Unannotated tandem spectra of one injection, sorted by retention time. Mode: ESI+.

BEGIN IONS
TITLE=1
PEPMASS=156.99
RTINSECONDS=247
53.9398 3
61.0113 2
72.9377 3
74.9381 26
78.9976 17
92.9485 9
97.0080 31
102.0918 3
106.9923 91
110.0716 3
113.9640 3
114.9660 2
115.9644 86
125.0027 100
126.9555 5
130.0080 2
133.9501 3
133.9747 14
END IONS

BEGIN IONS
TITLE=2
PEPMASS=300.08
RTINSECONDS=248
67.0548 4
76.1050 3
81.0705 4
95.0861 5
101.9029 4
145.1015 4
228.0653 100
229.0722 14
239.0584 21
240.0653 17
242.0443 20
244.0610 7
254.0441 13
256.0596 14
257.0685 34
270.0387 4
285.0628 47
286.0703 34
END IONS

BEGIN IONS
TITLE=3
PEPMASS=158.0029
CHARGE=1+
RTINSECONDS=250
55.9351 17
72.9377 3
74.9381 6
76.9334 3
78.9975 20
88.9689 3
90.9480 4
97.0079 28
102.0916 5
106.9922 100
107.9506 3
115.9642 17
117.9596 9
125.0026 93
128.9508 22
135.9453 10
146.9611 5
153.9557 3
END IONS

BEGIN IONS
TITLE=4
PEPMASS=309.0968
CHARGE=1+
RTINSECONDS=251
59.0497 18
125.0598 42
127.0393 27
143.0337 58
153.0544 53
154.0624 55
155.0701 100
156.0412 38
157.0494 92
165.0546 19
179.0704 35
193.0491 26
207.0652 30
221.0802 33
231.0653 57
249.0755 69
291.0869 25
309.0962 67
END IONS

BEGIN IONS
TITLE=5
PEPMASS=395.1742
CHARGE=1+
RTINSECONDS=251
57.0705 2
69.0707 1
81.0704 1
85.0653 2
96.0812 2
98.0967 100
99.0999 2
182.1538 17
189.0356 2
275.0875 1
277.1768 1
311.1169 53
312.1205 2
395.1770 1
END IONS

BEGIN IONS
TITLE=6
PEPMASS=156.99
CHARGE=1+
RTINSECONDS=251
53.9398 3
61.0113 2
72.9376 3
74.9380 29
78.9975 18
92.9484 9
97.0079 31
102.0915 2
106.9922 91
110.0714 3
113.9638 4
114.9659 2
115.9642 87
116.9723 2
125.0025 100
126.9555 5
133.9503 3
133.9745 14
END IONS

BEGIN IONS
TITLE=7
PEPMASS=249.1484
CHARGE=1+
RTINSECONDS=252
71.0132 5
95.0859 9
113.0235 33
121.1013 26
123.1172 22
147.1165 30
161.1324 6
179.0700 39
189.1271 13
193.0863 8
203.9383 10
207.1378 86
208.1407 5
208.9438 6
226.9276 6
226.9538 13
231.1376 12
249.1482 100
END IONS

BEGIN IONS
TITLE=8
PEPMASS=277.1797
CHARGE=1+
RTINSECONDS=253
69.0704 7
79.0546 7
81.0703 17
93.0702 16
95.0858 8
105.0703 4
107.0856 9
109.0649 5
109.1014 6
111.0442 13
119.0856 5
121.1013 12
133.1015 5
135.1169 7
137.0596 100
138.0632 6
147.1167 7
161.0965 5
END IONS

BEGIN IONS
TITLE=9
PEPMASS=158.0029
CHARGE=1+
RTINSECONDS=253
55.9351 17
72.9376 3
74.9380 7
76.9335 3
78.9975 19
88.9688 3
90.9481 4
97.0079 29
102.0916 5
106.9922 100
107.9505 3
115.9642 18
117.9596 9
125.0026 93
128.9508 21
135.9453 10
146.9611 5
153.9558 3
END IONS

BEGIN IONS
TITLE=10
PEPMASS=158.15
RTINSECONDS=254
55.9351 20
72.9377 3
76.9335 4
78.9975 19
88.9688 3
90.9481 5
97.0079 31
102.0916 4
106.9922 97
107.9507 4
114.9717 3
117.9596 13
125.0026 100
128.9508 25
135.9452 13
146.9612 7
153.9557 4
158.1538 10
END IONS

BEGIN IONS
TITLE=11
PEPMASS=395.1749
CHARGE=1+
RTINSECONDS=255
57.0704 2
65.9367 2
65.9397 1
85.0651 1
96.0812 2
98.0967 100
99.1000 2
182.1541 15
187.0365 1
214.0282 1
247.0942 1
294.0888 1
311.1166 48
312.1196 5
329.1969 1
395.1748 6
END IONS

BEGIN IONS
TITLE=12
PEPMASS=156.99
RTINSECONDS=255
53.9397 3
61.0113 2
72.9377 2
74.9380 28
78.9975 18
92.9484 8
97.0079 32
102.0917 2
106.9922 91
110.0716 3
113.9639 3
115.9642 89
125.0025 100
126.9554 5
130.0080 2
133.9500 3
133.9745 15
148.0181 2
END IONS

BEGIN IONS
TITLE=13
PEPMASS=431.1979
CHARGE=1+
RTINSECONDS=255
119.0605 1
195.0913 9
220.0867 100
221.0900 7
237.1133 20
279.0475 2
289.9404 1
313.1445 47
314.1474 5
343.3790 1
431.1973 82
END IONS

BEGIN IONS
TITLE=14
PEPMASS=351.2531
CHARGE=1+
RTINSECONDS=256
64.9099 39
67.0548 52
79.0548 57
81.0704 69
93.0701 100
95.0860 70
105.0701 65
107.0858 94
119.0856 96
121.1014 79
133.1014 94
135.1170 79
145.1012 38
147.1166 98
149.1323 52
161.1322 70
171.1167 40
259.2057 99
END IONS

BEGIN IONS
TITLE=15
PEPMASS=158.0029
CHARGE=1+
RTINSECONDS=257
55.9351 17
72.9377 3
74.9381 8
76.9336 3
78.9976 20
90.9481 4
97.0080 30
102.0918 5
106.9923 100
107.9508 3
115.9643 20
117.9597 11
125.0027 94
128.9509 19
133.9746 3
135.9454 10
146.9613 5
153.9559 3
END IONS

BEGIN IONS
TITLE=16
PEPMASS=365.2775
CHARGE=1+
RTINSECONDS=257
67.0548 3
79.0547 2
81.0704 3
95.0495 3
95.0857 4
109.0650 3
113.0599 7
121.1013 2
126.0526 92
145.1010 2
240.2321 83
241.2350 6
262.2140 34
307.2717 100
307.3069 4
308.2742 7
336.1227 4
365.2780 7
END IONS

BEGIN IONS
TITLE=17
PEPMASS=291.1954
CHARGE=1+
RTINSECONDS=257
57.0343 18
64.0082 32
67.0549 20
79.0547 27
81.0704 34
91.0547 18
93.0703 29
95.0497 22
105.0700 17
107.0858 31
109.0651 51
117.0705 18
119.0857 29
121.1015 17
131.0858 23
135.0805 100
145.1012 21
147.0804 24
END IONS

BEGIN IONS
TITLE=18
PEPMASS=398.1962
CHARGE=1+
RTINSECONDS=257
98.0969 2
101.0600 1
268.0600 2
296.0911 2
300.0863 33
300.1175 1
301.0886 2
310.1072 4
314.1019 42
315.1096 80
316.1122 7
329.1254 18
330.1333 100
331.1364 9
336.1229 16
338.1765 2
366.1698 41
367.1736 6
END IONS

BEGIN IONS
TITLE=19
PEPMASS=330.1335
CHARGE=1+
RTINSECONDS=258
270.1116 1
282.0751 1
285.0605 2
299.0793 2
300.0863 86
301.0898 7
314.1019 11
315.1096 100
316.1129 9
330.1332 67
END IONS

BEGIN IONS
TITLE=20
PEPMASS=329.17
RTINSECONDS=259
268.0601 1
285.0614 1
286.0715 1
286.1074 2
296.0910 2
299.0783 7
300.0863 74
314.1019 31
315.1096 100
329.1714 1
END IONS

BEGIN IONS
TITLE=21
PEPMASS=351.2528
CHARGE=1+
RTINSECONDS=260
67.0548 37
79.0546 35
81.0703 56
91.0546 32
93.0702 84
95.0859 42
105.0701 59
107.0859 48
119.0856 68
121.1013 66
133.1013 81
135.1167 60
145.1012 38
147.1167 94
149.1323 42
161.1325 55
241.1947 30
259.2055 100
END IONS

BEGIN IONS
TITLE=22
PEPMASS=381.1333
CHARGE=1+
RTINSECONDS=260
225.0913 7
239.0692 12
239.1062 36
241.0493 62
253.0856 100
267.1015 40
275.1063 46
277.0868 29
277.1191 24
279.1007 26
281.0797 14
289.1228 12
293.1166 58
295.0961 90
317.1155 18
321.1109 23
323.0919 11
335.1260 12
END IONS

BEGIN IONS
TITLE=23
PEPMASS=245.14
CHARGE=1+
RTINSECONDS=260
130.0652 2
158.0599 5
188.0704 100
189.0738 21
190.0765 1
245.1362 7
END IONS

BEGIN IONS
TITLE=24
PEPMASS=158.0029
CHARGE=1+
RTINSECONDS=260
55.9351 14
72.9376 3
74.9381 7
76.9335 3
78.9975 20
88.9688 3
90.9480 3
97.0079 28
102.0917 4
106.9922 100
107.9507 3
115.9642 17
117.9596 9
125.0026 92
128.9508 19
135.9453 9
146.9612 4
153.9556 2
END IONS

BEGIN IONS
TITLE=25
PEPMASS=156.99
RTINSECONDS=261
53.9398 3
63.0028 2
72.9376 3
74.9381 29
78.9975 16
92.9484 9
97.0079 32
102.0917 2
106.9922 89
110.0714 2
113.9638 3
114.9656 2
115.9642 87
125.0026 100
126.9555 4
133.9501 2
133.9746 16
148.0184 2
END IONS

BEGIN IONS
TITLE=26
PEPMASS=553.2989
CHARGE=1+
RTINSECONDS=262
184.0342 3
185.0414 11
201.0369 7
245.0643 1
259.0784 2
275.0742 3
295.9479 1
296.0088 1
331.1006 12
359.1329 2
373.1472 2
391.2451 7
401.1791 2
415.1923 5
455.2264 2
483.2209 10
535.2886 2
553.2978 100
END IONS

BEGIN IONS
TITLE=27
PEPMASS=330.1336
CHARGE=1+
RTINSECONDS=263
270.1102 1
285.0645 1
299.0783 1
300.0862 87
301.0899 6
314.1017 8
315.1096 100
316.1129 9
330.1331 72
END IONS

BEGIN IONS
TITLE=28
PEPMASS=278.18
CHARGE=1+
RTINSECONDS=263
57.0705 16
61.0112 2
79.0547 2
81.0702 2
93.0703 3
95.0859 2
107.0858 2
121.1013 3
135.1166 2
149.0233 4
179.1064 11
180.1099 2
219.1373 2
235.1690 100
236.1723 32
237.1745 1
278.1828 8
END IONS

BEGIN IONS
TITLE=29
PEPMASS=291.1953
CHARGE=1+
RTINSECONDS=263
60.0451 3
67.0548 12
69.0704 7
79.0546 4
81.0702 8
93.0702 7
95.0860 10
105.0699 6
107.0853 6
109.1014 100
119.0857 11
127.1117 6
131.0857 9
135.0805 11
137.0962 8
147.0803 3
242.2469 17
291.1944 4
END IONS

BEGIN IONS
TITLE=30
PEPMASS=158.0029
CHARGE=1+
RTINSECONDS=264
55.9351 16
72.9376 3
74.9381 9
76.9335 3
78.9975 21
88.9688 3
90.9482 3
97.0079 30
102.0917 3
106.9922 100
107.9507 3
115.9642 22
117.9596 12
125.0026 98
128.9508 19
133.9746 4
135.9453 10
146.9612 5
END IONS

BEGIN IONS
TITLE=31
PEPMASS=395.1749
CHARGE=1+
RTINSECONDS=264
93.0700 1
96.0809 2
98.0968 100
99.1001 2
182.1539 12
294.0931 1
311.1167 51
312.1207 5
395.1697 1
END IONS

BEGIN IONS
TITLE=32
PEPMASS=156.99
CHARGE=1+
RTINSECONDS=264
53.9398 3
72.9377 3
74.9380 29
78.9975 17
92.9484 10
97.0079 29
102.0916 2
106.9922 87
110.0715 3
113.9637 3
114.9656 2
115.9642 100
125.0025 93
126.9553 3
130.0081 2
133.9502 2
133.9745 18
142.0776 4
END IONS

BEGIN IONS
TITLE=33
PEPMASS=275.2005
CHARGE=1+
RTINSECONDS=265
93.0702 34
95.0859 38
105.0701 26
107.0858 42
119.0856 44
121.1012 47
131.0856 40
133.1012 56
135.0804 34
145.1011 42
147.1166 26
157.1011 37
159.1169 49
173.1323 89
174.1365 31
199.1481 27
235.1690 100
275.2003 34
END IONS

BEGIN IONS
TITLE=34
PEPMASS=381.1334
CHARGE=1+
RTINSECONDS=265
239.0694 14
239.1068 26
241.0497 56
251.1050 6
253.0858 100
254.0884 6
267.1021 31
275.1059 33
277.0858 27
277.1216 20
279.1017 28
281.0820 10
293.0826 6
293.1158 40
295.0957 74
303.1004 6
317.1160 14
321.1100 24
END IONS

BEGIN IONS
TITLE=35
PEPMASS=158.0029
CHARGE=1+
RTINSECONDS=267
55.9350 14
72.9376 3
74.9380 7
76.9334 3
78.9975 19
90.9480 3
97.0079 30
102.0915 4
106.9921 100
107.9505 3
115.9641 18
117.9595 10
125.0025 96
128.9507 18
133.9744 3
135.9452 8
146.9612 4
153.9555 3
END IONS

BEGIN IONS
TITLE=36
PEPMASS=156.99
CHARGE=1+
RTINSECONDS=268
53.9397 3
61.0112 2
72.9376 3
74.9380 31
78.9974 15
92.9484 11
97.0079 30
106.9921 85
110.0712 3
113.9636 3
114.9657 2
115.9641 100
125.0025 93
126.9556 4
130.0078 3
133.9503 3
133.9745 18
148.0182 2
END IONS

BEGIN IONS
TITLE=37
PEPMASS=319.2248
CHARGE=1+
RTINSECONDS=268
61.0112 2
69.0703 2
81.0700 2
95.0853 3
98.8689 2
107.0852 2
153.0938 2
251.1509 2
319.2240 100
END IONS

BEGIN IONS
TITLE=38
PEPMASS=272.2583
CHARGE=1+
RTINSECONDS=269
57.0705 15
58.0657 34
65.8976 4
71.0858 12
85.1015 4
93.0702 3
95.0857 8
104.0708 60
109.0647 3
119.0857 4
135.0804 8
145.1010 4
214.0938 3
218.8690 3
241.1196 17
254.2471 4
255.2097 3
272.2578 100
END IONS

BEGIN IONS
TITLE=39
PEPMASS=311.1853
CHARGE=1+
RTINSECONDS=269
57.0705 10
81.0704 1
98.0968 10
99.0806 1
109.1014 1
111.0439 3
119.0850 1
133.1009 1
139.1115 1
153.0541 9
181.0491 5
181.1225 1
191.1061 5
209.1168 100
210.1203 7
237.0887 1
237.1118 24
238.1151 1
END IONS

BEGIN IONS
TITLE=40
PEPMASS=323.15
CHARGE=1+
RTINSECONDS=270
134.0599 4
254.0815 2
289.1091 2
290.1161 2
292.0963 55
293.0994 17
304.1321 5
305.1354 2
307.1196 13
308.1227 5
323.1465 100
END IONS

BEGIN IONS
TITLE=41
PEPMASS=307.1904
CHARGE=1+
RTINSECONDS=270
55.0549 12
57.0343 27
64.8931 22
67.0548 17
79.0548 8
81.0701 18
83.0496 79
91.0545 8
93.0703 18
95.0858 13
105.0699 15
107.0858 12
111.0443 100
119.0854 14
131.0855 11
133.1010 7
135.0806 12
147.0805 16
END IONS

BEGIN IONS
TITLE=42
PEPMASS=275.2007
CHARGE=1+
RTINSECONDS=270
55.0549 24
69.0704 21
79.0547 19
81.0703 26
91.0545 40
93.0703 32
95.0858 28
105.0700 67
107.0858 34
109.1015 18
119.0857 69
131.0856 24
133.1012 86
145.1010 38
147.1166 68
159.1161 30
257.1901 22
275.2000 100
END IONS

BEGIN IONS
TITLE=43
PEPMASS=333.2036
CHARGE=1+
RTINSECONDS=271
286.8550 6
287.8513 4
301.1769 100
302.1806 7
333.2009 4
END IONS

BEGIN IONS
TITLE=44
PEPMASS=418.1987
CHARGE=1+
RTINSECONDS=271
264.0627 6
266.0421 100
267.0454 7
281.0655 11
418.1988 10
END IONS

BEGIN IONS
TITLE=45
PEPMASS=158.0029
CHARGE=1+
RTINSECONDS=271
55.9351 14
72.9377 2
74.9381 9
76.9335 4
78.9975 20
90.9481 3
92.9485 2
97.0080 29
102.0917 4
106.9922 100
107.9508 3
115.9642 23
117.9597 12
125.0026 94
128.9508 17
133.9746 4
135.9453 8
146.9612 5
END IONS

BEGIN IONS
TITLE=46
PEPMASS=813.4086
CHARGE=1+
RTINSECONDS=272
264.0629 7
266.0422 100
267.0454 6
281.0656 34
282.0695 2
418.1988 95
419.2017 14
END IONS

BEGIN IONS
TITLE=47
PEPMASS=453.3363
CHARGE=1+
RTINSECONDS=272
93.0703 28
95.0859 55
105.0704 30
107.0858 54
109.1014 43
119.0857 60
121.1014 51
133.1013 38
145.1011 41
159.1169 45
161.1322 28
173.1325 29
175.1482 33
187.1479 52
189.1637 85
201.1637 100
213.1637 33
215.1792 36
END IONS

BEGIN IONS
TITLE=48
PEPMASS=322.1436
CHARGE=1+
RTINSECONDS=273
109.1011 1
134.0596 1
292.0962 19
293.1002 2
304.1324 3
307.1199 5
322.1434 100
END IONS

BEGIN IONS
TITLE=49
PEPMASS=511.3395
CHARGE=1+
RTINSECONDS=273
65.9392 3
65.9425 6
142.9320 2
169.9073 2
183.9413 2
191.8207 2
206.0218 2
467.3507 17
502.2286 2
511.3392 100
END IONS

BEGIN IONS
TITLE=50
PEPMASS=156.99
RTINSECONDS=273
53.9398 3
72.9376 3
74.9381 31
78.9975 15
92.9485 9
97.0079 28
102.0918 2
106.9922 81
110.0715 2
113.9638 3
114.9666 2
115.9643 100
125.0026 89
126.9555 3
130.0082 2
133.9502 2
133.9746 18
148.0183 2
END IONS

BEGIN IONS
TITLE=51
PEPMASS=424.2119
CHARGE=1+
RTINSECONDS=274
95.0855 5
107.0854 3
109.1011 3
121.1013 2
133.1010 2
135.1171 2
141.0358 1
189.1636 2
195.0992 2
213.1844 1
269.0679 38
270.0735 6
284.0912 100
285.0948 9
311.1161 2
END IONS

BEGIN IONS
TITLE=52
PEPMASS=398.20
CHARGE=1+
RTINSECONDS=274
57.0704 3
81.0702 4
98.0966 13
109.1011 3
242.0793 3
261.0939 3
284.0914 9
300.0849 23
314.1018 25
315.1095 100
316.1140 9
329.1252 13
330.1333 91
331.1367 5
336.1238 16
338.1750 5
366.1691 41
368.0249 3
END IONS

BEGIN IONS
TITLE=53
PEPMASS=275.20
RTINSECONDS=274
55.0548 15
67.0547 19
79.0546 17
81.0704 29
83.0859 15
91.0545 34
93.0701 23
95.0858 25
105.0702 61
107.0859 28
119.0857 59
121.1013 15
131.0855 24
133.1011 100
145.1006 28
147.1167 54
159.1167 21
275.2003 80
END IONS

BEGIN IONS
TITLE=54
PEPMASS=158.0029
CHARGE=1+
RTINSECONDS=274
55.9351 13
72.9376 2
74.9380 9
76.9334 4
78.9975 21
90.9481 3
97.0079 30
102.0916 3
106.9922 100
107.9507 3
115.9642 21
117.9597 11
125.0026 100
128.9508 17
133.9745 4
135.9453 9
146.9612 4
153.9558 3
END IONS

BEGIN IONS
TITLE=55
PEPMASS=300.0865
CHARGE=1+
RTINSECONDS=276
95.0858 2
109.1012 3
121.1009 2
133.1011 2
145.1008 3
159.1169 2
161.0959 2
197.1322 3
228.0648 15
229.0730 5
239.0576 3
244.0602 7
256.0591 3
257.0683 9
284.0551 6
285.0626 56
286.0660 4
300.0862 100
END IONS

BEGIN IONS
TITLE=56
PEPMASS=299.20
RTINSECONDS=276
119.0854 4
121.1010 5
133.1011 3
145.1013 3
157.1010 4
159.1168 3
199.1490 2
211.1114 2
228.0654 23
229.0729 5
244.0601 12
253.1949 5
255.0516 4
256.0600 4
257.0681 13
284.0548 33
285.0625 100
299.2022 6
END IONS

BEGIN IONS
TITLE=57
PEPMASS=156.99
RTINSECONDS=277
53.9398 2
72.9376 2
74.9380 31
78.9975 15
92.9484 10
97.0079 26
106.9921 78
110.0718 2
113.9639 3
114.9669 2
115.9642 100
116.9723 2
125.0025 86
126.9553 4
130.0077 2
133.9503 2
133.9745 16
148.0184 2
END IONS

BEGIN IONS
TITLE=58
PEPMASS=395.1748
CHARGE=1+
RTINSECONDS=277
57.0704 2
69.0702 1
98.0967 100
99.0999 2
133.1009 1
182.1536 14
294.0893 4
311.1167 47
312.1193 5
329.1949 1
395.1729 2
END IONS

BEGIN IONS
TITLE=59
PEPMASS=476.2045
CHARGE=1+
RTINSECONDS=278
264.0266 2
279.0493 2
280.0574 19
281.0607 2
296.0520 1
324.0473 100
325.0504 11
339.0716 3
476.2026 3
END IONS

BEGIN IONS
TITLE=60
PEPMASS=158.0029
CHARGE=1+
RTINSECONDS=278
55.9350 13
74.9380 9
76.9335 4
78.9975 18
90.9480 3
92.9484 3
97.0078 31
102.0916 4
106.9921 91
107.9505 3
115.9641 23
117.9596 12
125.0025 100
128.9507 15
133.9746 4
135.9451 8
146.9611 5
153.9558 3
END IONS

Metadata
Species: Euphorbiaceae
Mass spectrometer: Q-Exactive Plus
Preparation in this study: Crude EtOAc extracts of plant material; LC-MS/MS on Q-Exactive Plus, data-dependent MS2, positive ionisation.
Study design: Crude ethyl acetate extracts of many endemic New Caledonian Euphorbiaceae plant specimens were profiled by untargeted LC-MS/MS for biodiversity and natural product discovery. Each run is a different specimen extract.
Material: plant crude extract
Method: Q-Exactive Plus, ddMS2, positive mode
Extract: ethyl acetate
Setting: New Caledonia
Data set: New Caledonian Euphorbiaceae part2
